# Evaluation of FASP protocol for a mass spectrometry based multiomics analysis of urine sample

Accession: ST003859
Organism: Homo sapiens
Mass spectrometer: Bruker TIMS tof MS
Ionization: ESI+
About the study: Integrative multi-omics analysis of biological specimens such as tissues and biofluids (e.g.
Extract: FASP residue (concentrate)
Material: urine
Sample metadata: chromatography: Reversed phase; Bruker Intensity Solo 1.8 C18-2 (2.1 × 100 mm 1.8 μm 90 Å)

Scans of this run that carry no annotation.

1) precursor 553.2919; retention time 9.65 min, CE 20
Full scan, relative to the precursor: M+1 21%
55.0534 9
60.0807 6
67.0518 6
85.0277 7
98.0965 6
134.0264 8
135.0434 15
137.0536 7
144.1046 5
153.1280 6
161.1326 8
171.1138 5
175.0637 6
185.0958 7
203.0674 10
219.1001 8
225.0435 8
255.1850 8
277.1427 10
290.1158 7
297.1474 7
303.1673 5
305.1821 6
331.1888 7
332.1904 5
360.1834 5
360.2216 6
376.1818 14
376.2049 6
377.2296 6
378.2580 13
379.2117 8
379.2653 5
411.0888 5
517.3185 5
553.2925 100

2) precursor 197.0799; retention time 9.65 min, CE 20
41.0391 100
53.0371 62
55.0181 42
57.0691 72
68.0577 61
69.2685 20
78.6798 13
81.0692 82
94.0343 72
107.0483 58
117.0714 49
124.5809 13
128.0683 65
135.0406 72
139.9052 13
154.0625 62
156.0943 56
169.0632 17
173.5259 13
181.0468 42
182.0601 25

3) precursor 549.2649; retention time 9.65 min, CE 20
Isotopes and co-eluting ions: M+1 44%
45.0334 10
72.0449 10
103.0369 7
128.0610 9
135.0435 18
144.1046 7
147.0419 8
150.0434 7
150.0851 8
155.9708 8
183.1170 9
187.0752 7
196.1332 7
197.0588 8
197.0768 10
199.0346 8
206.0599 8
223.1659 10
229.0803 7
232.0846 8
239.9385 8
247.0958 8
257.0868 8
261.1221 8
325.1153 8
337.2228 7
355.2189 8
371.2176 11
373.1746 7
373.2183 7
373.2370 14
375.1751 38
376.2176 7
492.1481 7
532.3013 9
549.2650 100

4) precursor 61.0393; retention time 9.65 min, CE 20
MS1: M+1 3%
61.0068 100

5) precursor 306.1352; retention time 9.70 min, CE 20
43.0176 42
43.0546 11
45.0342 14
55.0179 100
55.0539 84
55.0635 16
56.0499 14
57.0760 15
64.9853 13
69.0698 17
76.0217 42
93.0700 14
105.0684 17
107.0855 19
115.0484 13
118.0313 25
120.0792 29
122.0904 11
125.0966 22
126.9707 11
130.0498 19
147.0443 14
162.0915 29
171.1145 18
175.1108 11
180.1016 68
181.1057 19
189.9905 11
191.1791 12
200.1086 22
205.5744 14
218.1183 12
223.0205 12
224.1098 26
231.1751 12
251.1829 15

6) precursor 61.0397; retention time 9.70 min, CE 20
43.9944 100
51.9948 69

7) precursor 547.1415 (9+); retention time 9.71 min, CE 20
55.0169 12
105.0317 11
113.0236 15
117.0684 17
119.0474 13
132.0866 12
135.0436 44
135.1154 11
143.0496 13
149.0233 65
157.0639 21
163.0376 16
164.9910 16
165.0908 17
175.0370 12
186.0677 12
187.0745 19
197.0777 57
201.0490 15
203.0704 15
231.0667 16
231.1351 12
232.0709 13
245.0915 11
278.0780 12
323.0907 22
336.0965 20
336.2916 11
353.1009 100
371.1096 17
371.2177 32
372.1118 20
372.3072 11
458.0894 14
549.2654 33
550.2678 25

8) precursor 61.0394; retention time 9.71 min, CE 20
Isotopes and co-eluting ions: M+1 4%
44.0132 100

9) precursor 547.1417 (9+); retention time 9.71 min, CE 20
86.0948 10
104.7239 12
121.0281 19
126.0906 11
129.0691 13
131.0341 10
135.0437 17
149.0231 100
149.0943 10
189.0548 11
197.0795 23
203.0687 35
204.0718 10
219.0626 10
219.0763 14
231.0635 55
249.0737 16
282.1076 10
293.0776 12
317.0756 15
323.0906 22
325.0812 11
335.0902 22
341.1007 14
353.1015 77
354.1039 23
371.1107 79
371.2153 22
371.5094 10
372.2246 19
373.2328 12
490.2039 10
545.2518 10
549.2633 65
550.2693 13
608.4471 13

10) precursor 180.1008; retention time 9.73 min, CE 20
42.0325 100
51.0218 35
53.0378 67
55.9335 63
65.0382 86
77.0392 76
110.0695 90
121.0873 96
180.0980 88

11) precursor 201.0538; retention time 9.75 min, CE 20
43.0172 40
51.0223 44
55.0542 50
55.0645 22
67.0551 12
69.0328 21
71.0474 13
83.0121 13
101.9997 29
105.0730 14
114.1267 100
116.0566 20
123.1183 15
127.0530 22
131.9315 4
133.1002 18
143.0814 23
158.1138 4
159.0444 18
160.1335 13
171.0424 40

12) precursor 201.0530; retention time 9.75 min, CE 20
41.0388 11
43.0180 24
43.0550 17
44.0491 9
49.4140 9
55.0178 8
55.0545 70
55.9337 8
56.9416 15
91.0528 7
103.0546 6
105.0717 8
114.1271 100
115.0535 8
127.0576 10
128.0559 12
129.0681 8
131.0825 10
144.0518 8
144.0913 7
145.1004 15
156.1376 7
157.1032 5
159.1170 7

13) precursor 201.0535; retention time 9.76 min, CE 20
41.0381 42
43.0180 26
43.0540 5
53.0387 17
54.0411 4
55.0541 53
56.0570 6
61.0115 6
65.0383 9
72.9372 9
82.1769 8
97.1027 6
105.0686 5
114.1274 100
115.0522 13
127.0526 5
129.0680 5
143.0477 14
145.0993 7
147.0798 5
171.0440 5
201.0513 10

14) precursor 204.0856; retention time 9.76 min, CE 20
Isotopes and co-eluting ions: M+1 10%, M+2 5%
42.0417 46
43.0184 55
43.0364 28
55.0170 59
55.0451 69
56.0591 55
69.0692 94
103.8861 10
115.1290 100
128.0611 74
148.1208 49
173.0584 28
175.0450 22
177.1264 49
197.8385 10

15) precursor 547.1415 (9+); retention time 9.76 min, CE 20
59.0485 13
71.7675 15
113.0226 14
117.0701 11
121.0282 12
135.0429 50
141.0177 11
143.0459 15
149.0222 100
157.0643 21
169.0835 19
172.0551 12
173.0596 14
187.0730 40
197.0801 13
198.0796 12
203.0690 60
229.1515 14
231.0639 43
251.0171 13
252.2685 12
264.1566 15
272.2062 12
295.9427 14
305.0857 15
335.0885 18
335.1866 13
337.1057 16
353.1007 51
354.2063 15
371.1086 47
371.2175 42
372.1114 21
511.2675 11
549.2678 21
550.2687 16

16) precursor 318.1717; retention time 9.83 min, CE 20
41.0382 72
43.0548 34
53.0371 42
54.0088 31
55.0539 100
55.0623 21
56.9643 54
64.9703 21
67.0423 29
67.0548 51
67.0683 25
86.0964 21
91.0538 28
107.0868 28
122.0273 20
126.0253 39
128.0608 31
130.0296 25
130.0735 32
148.0749 24
162.0214 21
163.1491 32
171.1180 26
176.1135 24
215.0038 23
215.1370 25
241.0961 28
246.1550 20
248.1097 31
249.1111 35
255.1705 21
255.1984 22
271.1685 21
273.1070 22
282.1099 29
301.2084 21

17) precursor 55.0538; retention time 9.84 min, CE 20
55.0810 100

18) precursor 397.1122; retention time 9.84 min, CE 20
43.0168 9
43.0542 22
45.0333 57
55.0174 14
56.0509 9
57.0317 12
61.0433 11
62.9289 10
67.0553 8
71.0854 13
85.0073 10
85.0324 8
85.1019 8
105.0686 8
107.0846 11
110.0575 8
115.0531 17
123.0444 12
125.0008 8
128.0587 9
131.0862 9
135.1169 13
139.0721 12
143.0489 30
144.0518 9
152.5042 11
159.0282 9
161.0596 100
162.0613 16
164.1080 8
169.1011 9
173.0589 9
174.0621 12
175.1088 10
223.1687 11
235.1766 9

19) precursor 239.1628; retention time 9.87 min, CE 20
43.0176 53
43.0545 29
45.0338 100
48.4357 6
53.0209 28
55.0535 99
58.9953 15
67.0534 38
68.0489 35
69.0446 24
70.0743 21
79.0525 35
85.0667 29
92.9725 7
94.0634 32
94.0736 27
106.7994 6
109.1019 25
113.0566 9
115.0531 34
125.0721 38
129.0703 54
135.0791 25
141.0678 37
142.0745 34
149.0921 11
152.0949 32
157.1022 53
168.9676 18
177.0798 27
179.1396 34
183.1169 29
193.1297 27
211.1693 40
212.0663 34
239.1624 25

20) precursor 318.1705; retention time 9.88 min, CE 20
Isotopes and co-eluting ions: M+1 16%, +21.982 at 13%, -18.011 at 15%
41.0387 63
42.0324 32
43.0178 40
44.0205 33
53.0380 93
55.0548 100
56.0500 32
57.0335 34
58.9954 37
65.0376 37
68.0579 33
69.0341 54
69.0677 52
71.0850 59
110.0363 55
121.1006 46
129.0699 36
132.0908 52
137.1322 33
141.1035 32
142.0939 41
151.0753 38
157.0999 37
158.0965 36
164.0384 34
167.1060 43
195.1157 35
201.0882 44
220.1716 32
229.1251 36
229.1988 44
243.2218 33
267.1142 36
271.2047 36
273.1597 42
299.1279 43

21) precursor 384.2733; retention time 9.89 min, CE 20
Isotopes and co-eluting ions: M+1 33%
41.0397 25
43.0245 12
43.0540 22
45.0568 13
55.0530 37
60.0804 18
85.0290 12
93.0700 15
95.0475 12
95.0852 21
105.0683 14
107.0841 14
115.0514 16
121.1003 12
123.1136 13
131.0879 16
141.0673 25
147.1147 15
147.1232 19
148.1201 12
156.0870 15
160.1181 17
163.1528 17
164.1526 12
175.1075 15
180.0984 12
183.1019 14
184.0713 12
193.1202 14
209.1466 16
270.0974 11
271.0933 25
303.1587 13
326.1996 14
335.1845 12
384.2716 100

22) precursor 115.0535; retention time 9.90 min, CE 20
43.0619 21
50.0158 21
56.9658 22
62.0143 40
63.0227 100
65.0127 5
66.0424 27
89.0393 16
115.0536 59

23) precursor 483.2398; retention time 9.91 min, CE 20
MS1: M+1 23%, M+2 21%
86.0954 5
306.2047 100
307.2086 15

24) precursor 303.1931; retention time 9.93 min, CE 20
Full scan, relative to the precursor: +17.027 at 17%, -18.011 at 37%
41.0384 100
44.0485 43
53.0391 31
55.0544 70
58.9943 31
67.0542 34
70.0273 44
70.0641 53
81.0331 42
85.0279 32
91.0528 44
97.0637 40
105.0700 48
119.0849 32
123.0420 46
129.0669 35
130.0712 39
131.0831 55
142.0756 84
144.0872 36
154.0775 56
155.0829 52
157.1012 85
185.1316 39
189.0882 35
195.0390 32
199.1474 64
213.1661 44
223.1732 45
227.1405 80
239.1773 51
257.1883 91
258.1919 47
259.2179 45
285.1894 35
286.1859 46

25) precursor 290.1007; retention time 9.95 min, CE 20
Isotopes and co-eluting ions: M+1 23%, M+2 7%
55.0173 6
115.0530 68
116.0566 4
143.0482 13
171.0435 11
172.0467 5
201.0538 100
202.0574 12

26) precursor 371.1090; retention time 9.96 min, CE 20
45.0330 64
45.6177 34
57.0695 55
67.0543 29
71.0491 29
71.0865 100
115.0528 35
122.0575 30
137.0217 34
141.0695 59
149.0224 44
151.0401 61
151.1115 26
161.0607 34
170.0957 39
179.0500 36
179.0858 28
181.1527 43
183.0467 32
185.0611 61
197.1274 30
207.0693 35
211.1103 42
215.0703 34
216.0832 36
226.0849 30
229.1199 33
239.9993 27
254.2025 26
258.0684 27
264.0691 31
266.6197 26
270.1072 30
293.0749 26
312.1967 26
335.0849 26

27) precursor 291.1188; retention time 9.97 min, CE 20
115.0538 74
116.0569 7
143.0484 13
144.0518 5
159.0440 8
171.0438 13
201.0542 100
202.0570 19
291.1194 16

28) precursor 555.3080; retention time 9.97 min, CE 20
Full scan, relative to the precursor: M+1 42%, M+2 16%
58.0644 5
60.0810 3
67.0530 4
79.0540 5
81.0674 6
107.0841 4
112.0422 5
112.0740 3
115.0379 5
127.0557 5
130.0513 4
130.0835 5
144.0441 5
144.0990 10
148.0951 5
151.1466 3
154.0712 6
164.0400 5
165.0904 4
165.1211 5
189.1852 4
242.1395 3
249.1799 4
263.2395 3
278.2192 4
308.2301 3
329.1858 7
333.2049 5
347.2160 5
360.2121 4
361.2181 3
369.1209 4
379.2360 5
483.1799 4
553.3230 3
555.3069 100

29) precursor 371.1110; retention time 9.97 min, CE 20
43.0175 81
43.0545 38
46.0665 71
53.0035 40
53.9969 57
56.0496 43
61.0397 33
101.0401 38
104.0563 36
127.0723 44
137.1064 51
139.1110 50
140.0227 47
142.0212 62
142.0761 43
145.0571 63
152.0407 37
153.0381 61
157.0620 42
159.1236 49
173.0564 36
175.1466 32
179.0829 41
181.1034 36
185.0256 32
185.0580 100
195.1459 48
201.0544 35
212.1329 46
214.1056 61
249.0564 53
289.1791 38
304.1944 38
306.0829 34
309.1071 44
323.0891 39

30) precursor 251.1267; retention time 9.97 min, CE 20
40.9606 18
41.0388 58
43.0542 51
45.0322 26
53.0403 45
55.0541 100
55.3706 8
57.0330 83
57.0690 18
73.9450 12
85.0275 16
95.0810 22
105.0700 21
115.0533 28
120.0792 17
121.0989 16
125.0722 21
126.0203 23
135.0797 86
137.0591 21
141.0676 37
148.0712 31
149.0938 24
151.1004 9
152.0932 17
159.1157 29
160.1217 26
166.0933 36
176.9695 19
189.1267 15
190.0619 11
195.0999 45
197.0923 17
205.1036 19
205.1564 20
214.1315 15

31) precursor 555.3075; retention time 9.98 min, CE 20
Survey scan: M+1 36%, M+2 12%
43.0533 8
44.9808 4
46.0645 3
55.0544 4
56.0484 5
57.0329 5
60.0802 9
68.0569 5
121.0990 6
123.1151 3
130.0474 12
133.1005 6
134.0252 4
152.0693 5
162.0233 6
165.0868 4
182.1159 4
189.1628 9
194.0821 3
213.1642 4
221.1540 4
232.1735 4
243.1333 4
275.9672 5
329.1782 4
333.2051 8
334.2110 5
360.2134 10
378.2296 6
379.2418 9
395.3032 4
434.2570 4
460.6838 5
518.2771 4
550.0479 4
555.3068 100

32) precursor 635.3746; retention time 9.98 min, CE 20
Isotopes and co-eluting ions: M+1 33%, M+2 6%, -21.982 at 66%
329.1819 100
330.1846 19

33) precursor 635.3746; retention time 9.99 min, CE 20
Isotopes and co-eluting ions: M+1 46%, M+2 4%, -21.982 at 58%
329.1820 100
330.1853 16

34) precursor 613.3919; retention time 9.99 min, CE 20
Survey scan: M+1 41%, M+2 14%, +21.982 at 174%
122.0961 8
180.1012 27
181.1106 7
182.1169 60
183.1203 6
247.1795 12
305.1834 7
306.1884 5
307.2010 100
308.2034 22

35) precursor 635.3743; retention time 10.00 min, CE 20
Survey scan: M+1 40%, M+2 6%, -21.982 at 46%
329.1818 100
330.1844 13

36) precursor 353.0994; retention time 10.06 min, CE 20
43.0166 29
43.0547 32
45.0342 31
46.0644 30
55.0181 36
55.0533 31
65.0387 36
67.0543 62
68.9999 29
71.0479 31
73.0285 30
127.0541 27
127.1091 36
129.0610 31
143.0820 28
151.0367 68
161.1327 40
185.0584 100
186.0619 32
191.0837 68
207.0820 37
215.0674 34
219.0798 35
237.0891 29
239.1194 30
247.0807 30
252.0761 40
265.0839 29
276.0692 29
277.0852 38
282.0498 35
294.0811 29
305.0794 27
323.0857 43
336.0945 58
337.1085 45

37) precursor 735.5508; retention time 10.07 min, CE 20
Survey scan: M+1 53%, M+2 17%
274.2726 100
275.2761 16

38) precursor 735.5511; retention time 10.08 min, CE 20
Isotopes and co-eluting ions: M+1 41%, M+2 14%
274.2725 100
275.2759 19

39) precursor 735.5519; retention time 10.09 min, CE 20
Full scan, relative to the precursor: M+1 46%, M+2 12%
274.2729 100
275.2760 15

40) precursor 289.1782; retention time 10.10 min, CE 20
42.0330 29
43.0172 22
43.0545 28
44.0500 25
44.0576 12
53.0378 11
55.0545 16
55.9348 17
57.0336 21
57.0691 62
67.0544 17
69.0694 11
70.0641 17
71.0857 43
81.0307 11
95.0106 14
105.0737 12
109.1000 11
115.0539 100
119.0850 12
121.0984 11
124.0833 18
128.0608 11
138.0649 12
151.0757 54
157.0641 13
160.0800 11
163.0742 16
171.0462 13
173.0602 12
178.0932 20
188.0839 12
191.1051 11
201.0538 67
217.0846 11
229.1221 11
